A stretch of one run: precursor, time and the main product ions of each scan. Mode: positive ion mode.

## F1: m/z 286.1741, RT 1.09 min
110.0330 8
110.0721 12
129.1008 7
130.0858 7
136.0111 14
153.0407 100
154.0268 19
195.1092 7
215.1391 11
244.1653 7

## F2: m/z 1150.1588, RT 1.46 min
229.1542 100
230.1571 16
231.1698 27
232.1710 5

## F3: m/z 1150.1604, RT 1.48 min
229.1531 100
230.1573 10
231.1674 17

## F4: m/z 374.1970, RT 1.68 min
84.0818 42
86.0985 58
102.0572 32
117.0626 15
129.1034 74
130.0860 53
132.0987 11
133.0598 21
136.0615 100
143.1189 19
145.0614 29
147.1136 42
155.0448 13
155.0810 14
156.0744 22
159.0724 28
183.1085 19
185.1662 86
187.0723 21
191.1158 11
197.1288 15
199.0708 18
201.1219 13
207.0938 13
209.0931 24
213.1157 14
215.1352 46
226.0832 15
226.1194 30
240.1350 20
244.1279 12
246.1087 17
262.1385 69
274.1056 38
284.0893 15
302.0978 22

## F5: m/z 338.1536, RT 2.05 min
84.0822 5
86.0972 8
110.0748 10
120.0816 100
121.0839 15
129.1019 11
144.0814 5
175.1194 6
177.1011 63
178.1027 8
183.1515 5
205.0956 11
209.1347 5
217.1016 7
229.0945 6
255.1456 5
290.1117 8

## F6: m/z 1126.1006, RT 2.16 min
188.0701 64
189.0739 9
205.0967 100
206.0995 14
922.0076 16

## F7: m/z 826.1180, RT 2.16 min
188.0703 56
189.0713 8
205.0959 22
622.0273 100
623.0306 15

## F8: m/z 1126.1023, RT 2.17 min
188.0700 73
189.0723 7
205.0971 100
206.0968 8
922.0148 14

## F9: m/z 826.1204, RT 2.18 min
188.0696 50
189.0742 6
205.0965 26
622.0272 100
623.0353 11

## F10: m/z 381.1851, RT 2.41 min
136.0622 27
148.0610 8
162.0773 48
188.0568 40
192.0515 34
206.0673 16
234.0617 28
252.0713 100

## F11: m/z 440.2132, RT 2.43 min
110.0716 80
111.0713 20
115.0882 18
120.0791 32
129.1060 22
130.0506 17
130.0910 17
136.0765 27
143.1188 54
156.0778 69
169.0993 17
171.1151 34
171.1488 17
183.0807 19
199.1073 37
200.1058 19
201.1226 17
215.1348 29
217.1175 100
221.1042 29
223.1521 29
225.0886 16
227.1009 21
230.1133 91
235.1187 21
239.1128 24
240.1273 18
245.1106 61
249.1040 17
255.1412 25
267.1069 44
270.1453 22
355.1604 34
356.1462 44
396.1492 43
424.1321 22

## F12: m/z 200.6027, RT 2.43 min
91.0569 6
93.0473 7
95.0614 11
102.0461 7
103.0539 66
104.0605 10
110.0713 81
118.0686 10
120.0795 100
121.0823 5
122.0584 6
128.9547 8
129.0757 6
131.0541 5
131.0742 5
136.0530 7
156.0756 32
157.0580 5
157.0767 5
162.1034 16

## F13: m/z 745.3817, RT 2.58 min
129.1040 8
147.0755 6
175.1166 4
187.1075 8
197.1288 4
200.1377 5
212.1340 6
217.1175 3
228.1423 4
243.1018 4
244.1622 6
245.0694 4
245.1128 5
300.1203 5
317.1481 6
328.1526 3
344.1518 4
345.1371 4
355.1582 4
384.1791 4
385.1681 4
397.1979 3
401.1662 4
402.2305 4
403.2462 4
422.1718 3
427.1790 4
442.2303 4
444.2142 3
461.1879 4
472.2357 6
542.2650 5
728.3735 4
742.3641 11
743.3828 9
745.3824 100

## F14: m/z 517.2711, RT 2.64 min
102.0570 19
110.0725 28
129.1027 33
147.0789 20
185.0927 15
186.0889 20
187.1064 82
199.1809 33
201.0868 23
201.1239 20
213.0858 18
215.1366 100
217.1194 22
217.1523 15
226.1186 16
228.1298 18
229.1169 30
230.1130 23
231.0998 18
240.0944 27
240.1373 21
243.1337 43
244.1274 31
245.0768 26
258.1090 15
272.1190 20
284.0851 47
285.1317 16
285.1496 17
302.0965 77
355.1605 39
373.1677 24
389.1296 15
401.1622 22
515.3371 16
517.2746 31

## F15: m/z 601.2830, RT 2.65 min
129.1019 23
147.0762 23
169.0975 24
183.1510 43
185.0935 38
186.0882 42
187.0743 19
197.1306 20
200.1004 17
201.1211 37
204.0965 23
212.1056 17
213.0890 41
213.1609 17
215.1378 33
217.0772 24
217.1169 26
218.1067 17
226.1543 18
227.0986 53
230.1116 21
242.1517 23
244.0929 28
244.1294 25
245.1119 100
247.1062 21
256.0890 18
270.1419 33
283.1387 16
286.1425 21
288.1534 30
302.1329 26
304.1442 17
314.1692 18
360.1366 48
399.1857 31

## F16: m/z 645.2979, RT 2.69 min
156.0762 10
213.0845 5
232.1276 4
235.1182 10
244.1260 5
253.1280 73
254.1301 17
302.0939 6
387.1828 5
415.1810 8
514.2496 6
642.2499 100
643.2551 72
645.2915 6

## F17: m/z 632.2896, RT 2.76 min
86.0976 48
129.1015 82
155.0787 26
173.0898 40
183.1100 34
185.0932 36
185.1650 28
187.0704 26
187.1057 69
199.1032 27
201.0845 26
201.1218 64
202.1210 28
213.0904 42
215.1359 33
217.1158 100
226.1181 39
227.1022 48
228.1356 29
229.1167 71
230.0782 26
232.1289 39
240.1314 37
242.1499 33
244.0918 34
244.1304 51
258.1067 26
259.0847 29
286.1380 37
288.0821 37
401.1656 37
403.1075 42
515.2088 32
516.1896 35
630.3365 29
632.2947 28

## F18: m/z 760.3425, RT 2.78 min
86.0993 5
129.1023 10
185.0926 5
203.0993 3
213.0865 9
215.1364 5
229.1578 4
230.1494 4
231.0948 3
242.1483 3
244.1277 3
249.1068 22
250.1080 5
298.1757 6
326.1703 21
327.1738 5
329.1737 3
377.1999 10
378.2083 4
454.2293 15
455.2205 3
456.2402 3
478.2475 13
568.2653 4
607.2863 5
654.3019 6
686.8188 7
687.3167 4
736.3373 3
751.3668 3
751.8277 5
752.3439 3
757.3837 12
758.3304 7
758.4034 16
760.3408 100

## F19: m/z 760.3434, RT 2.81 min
86.0966 26
129.1042 16
187.1132 19
202.0880 16
215.1401 20
217.1151 18
229.1525 16
234.1103 14
244.1333 30
245.1052 14
259.0889 15
330.1987 14
342.1761 21
361.1201 14
373.2138 18
374.1757 18
457.2425 15
461.2233 15
516.2385 13
516.2646 13
529.2584 15
557.2565 19
558.2253 13
614.3296 15
623.8392 14
630.3187 14
641.3185 22
656.3403 13
741.3537 15
746.3510 21
756.3795 20
757.4136 100
758.1860 15
758.3004 18
758.4134 76
760.3472 66

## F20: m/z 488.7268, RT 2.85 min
120.0813 100
121.0845 8
129.0664 6
175.1181 8
177.1020 17
187.1065 6
191.1174 13
205.0967 11
215.1382 10
219.1118 10
229.1183 4
231.1096 5
243.1314 7
247.1280 4
255.1440 23
272.1703 13
276.1326 35
277.1359 5
319.1747 6
343.2069 33
344.2104 6
347.1690 4
458.2353 21
459.2368 4

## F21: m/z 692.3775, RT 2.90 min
130.0493 7
141.1017 7
185.0896 6
187.1083 8
201.1263 6
215.1367 6
217.1154 6
228.1354 8
229.1560 6
240.1346 29
241.0814 24
244.1261 7
245.1131 11
259.0890 10
311.1687 7
316.1153 9
318.1393 8
332.1478 7
342.1270 86
343.1284 20
358.1953 6
360.1403 45
361.1369 7
376.1881 12
387.1480 10
408.2205 7
413.1641 100
414.1657 18
416.1819 6
431.1763 34
432.1746 13
433.1832 6
479.2561 19
689.3353 18
689.4235 10
690.3500 30

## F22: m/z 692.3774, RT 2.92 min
141.1039 9
169.0979 10
187.1033 11
200.1051 8
213.0845 12
214.1144 9
215.1371 9
230.1113 27
240.1339 30
241.0838 10
262.1156 9
279.1302 15
318.1452 14
342.1283 53
345.1769 27
346.1851 9
358.2094 9
360.1356 37
376.1855 81
377.1835 19
389.2417 16
413.1644 100
414.1666 26
416.1805 14
430.1914 9
431.1694 32
432.1862 15
473.2432 12
479.2523 9
542.2548 9
543.3041 10
575.2640 8
672.3299 10
689.3439 27
689.4149 11
690.3336 52

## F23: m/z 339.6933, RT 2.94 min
84.0818 7
86.0973 12
110.0731 13
120.0820 15
129.1036 18
130.0876 11
136.0757 100
137.0798 9
147.1137 27
159.0926 5
171.0746 5
171.1134 12
173.1269 4
181.0965 15
183.1492 5
187.1427 17
189.0829 4
193.0968 36
194.0985 5
197.1277 4
199.1078 17
204.1321 8
244.1625 5
260.1975 5

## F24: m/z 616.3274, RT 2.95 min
84.0825 16
86.0967 17
110.0724 21
129.1032 22
141.1019 20
147.0734 15
159.0766 21
169.0977 43
171.1120 19
183.1112 14
183.1479 16
187.1063 17
201.1201 34
211.1434 16
213.0883 21
213.1245 16
215.1102 14
215.1381 32
226.1179 24
228.1372 22
229.1154 21
229.1529 30
230.1134 28
231.0978 24
241.0814 16
243.1060 14
243.1339 22
244.0885 18
244.1338 24
245.1113 14
248.1230 13
254.1502 40
259.0905 14
272.1572 30
327.1664 30
345.1757 100

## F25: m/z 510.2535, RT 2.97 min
86.0988 48
116.0730 23
120.0815 25
129.1004 73
136.0752 26
143.1168 38
147.0766 35
147.1107 29
155.0832 25
157.0612 37
157.1378 31
164.1081 22
165.1064 23
175.0744 23
183.1503 22
187.1075 54
187.1420 34
189.0816 23
201.1219 52
203.0694 48
203.1026 22
215.1352 59
217.1169 27
226.1172 29
228.1291 22
229.1192 67
240.1318 31
241.1243 23
260.0884 100
279.1121 23
279.1321 25
327.1617 40
345.1817 33
355.1636 24
373.1715 29
447.2264 23

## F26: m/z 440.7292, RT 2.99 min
86.0990 54
90.0571 17
110.0728 79
115.0874 18
116.0692 17
120.0824 42
129.1031 57
136.0777 25
156.0788 63
156.1048 16
159.0880 19
173.1258 27
183.1118 38
183.1504 34
185.1324 17
186.1252 16
187.1113 24
197.1254 30
201.1224 100
209.1029 37
211.1411 19
213.1196 22
215.1364 85
217.1214 19
226.1169 19
227.1039 19
229.1152 39
235.1133 16
239.1158 21
279.1324 16
298.1449 18
310.1516 42
344.1486 18
409.2153 24
437.2104 27
438.2209 17

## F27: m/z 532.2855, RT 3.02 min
86.0982 24
129.1020 41
131.1196 10
141.1042 21
147.1163 12
156.0775 12
157.0976 13
169.0998 17
169.1323 13
173.0900 22
173.1296 28
183.0764 12
187.1091 15
187.1434 12
201.1224 31
203.1028 20
214.1546 11
215.1374 23
216.0996 15
225.1240 18
227.1007 10
228.1336 14
229.1541 100
230.1529 12
231.0982 29
242.1484 33
243.1369 11
244.1294 14
244.1633 17
300.1895 32
301.1176 11
301.1527 19
302.0995 12
302.1269 13
304.1417 12
342.1259 16

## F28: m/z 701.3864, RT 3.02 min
213.0866 11
213.1229 13
215.1398 21
217.1144 11
229.1174 14
229.1534 46
230.1551 13
240.1319 19
241.0800 19
244.1287 36
259.0942 14
286.1755 21
342.1247 54
344.1799 16
359.1557 13
360.1376 51
413.1666 100
414.1690 21
415.2152 12
417.1786 13
427.2497 14
431.1767 39
458.1919 22
458.2242 37
459.2351 15
472.2418 12
473.1931 21
473.2364 12
474.1997 11
502.2572 19
586.2820 12
683.3404 14
684.3304 15
698.2876 11
698.3522 21
699.3585 65

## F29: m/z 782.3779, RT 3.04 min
86.0984 11
110.0728 16
116.0710 8
129.1050 14
173.0895 9
201.1241 13
203.1021 11
215.1342 11
217.1177 9
226.1181 10
229.1154 8
229.1508 9
230.0758 8
241.0826 9
244.1294 9
246.1460 9
252.1046 12
269.1570 52
287.0935 14
332.1479 10
361.1292 8
366.1737 13
373.1734 12
383.1960 27
384.2104 8
387.1866 13
400.1720 8
417.1694 9
514.2273 13
553.3229 11
651.2856 17
652.2710 10
765.3496 23
779.3136 8
780.3637 12
782.3757 100

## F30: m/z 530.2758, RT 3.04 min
84.0810 13
86.0988 18
129.1013 24
147.0733 22
169.0947 16
171.1107 18
173.1292 16
185.1644 16
187.0692 21
187.1064 25
197.1278 16
199.1060 15
199.1452 13
200.1034 13
201.0868 22
201.1234 34
203.1010 31
211.1431 15
215.1402 28
228.1309 18
229.1176 23
229.1541 100
230.1609 18
231.0968 25
242.1496 16
243.1367 17
244.1275 23
247.1108 24
286.1378 14
300.1488 16
300.1888 14
302.0957 39
302.1330 16
304.1504 16
318.1571 13
530.2753 16

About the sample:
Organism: Mus musculus
Instrument: maXis 4G
Run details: extract: methanol-water (7:3); material: duodenum; treatment: glycocholic acid gavage
Data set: Bile acids gavage experiment
Keywords: bile acids, mice
